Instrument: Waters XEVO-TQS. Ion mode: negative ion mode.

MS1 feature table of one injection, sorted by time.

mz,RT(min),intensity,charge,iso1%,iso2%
266.705,10.38,1.9e6,-,-,-
267.089,10.38,1.9e6,-,-,-
154.542,10.38,1.6e6,-,-,-
575.956,10.38,1.6e6,-,-,-
264.593,10.38,1.6e6,-,-,-
114.976,10.38,1.4e6,-,-,-
498.887,10.43,2.6e6,-,-,-
197.116,10.43,2.3e6,-,-,-
269.010,10.43,1.6e6,-,-,-
293.017,10.43,1.5e6,-,-,-
268.754,10.43,1.4e6,-,-,-
156.719,10.43,1.3e6,-,-,-
632.988,10.43,1.3e6,-,-,-
284.502,10.47,3.4e6,-,-,-
498.759,10.47,2.3e6,-,-,-
449.533,10.47,2.2e6,-,-,-
116.833,10.47,1.7e6,-,-,-
227.014,10.47,1.4e6,-,-,-
325.409,10.52,2.2e6,-,-,-
227.270,10.52,1.4e6,-,-,-
269.202,10.52,1.3e6,-,-,-
114.656,10.52,1.1e6,-,-,-
140.905,10.56,2.8e6,-,-,-
227.142,10.56,2.0e6,-,-,-
479.939,10.56,1.8e6,-,-,-
480.451,10.56,1.7e6,-,-,-
633.052,10.56,1.5e6,-,-,-
114.784,10.56,1.3e6,-,-,-
366.891,10.56,1.3e6,-,-,-
480.643,10.56,1.3e6,-,-,-
480.323,10.60,3.1e6,-,-,-
77.201,10.60,3.0e6,-,-,-
632.604,10.60,2.0e6,-,-,-
498.695,10.60,1.9e6,-,-,-
240.842,10.60,1.6e6,-,-,-
240.778,10.60,1.3e6,-,-,-
480.835,10.60,1.1e6,-,-,-
76.433,10.65,2.2e6,-,-,-
171.060,10.65,1.9e6,-,-,-
480.387,10.65,1.6e6,-,-,-
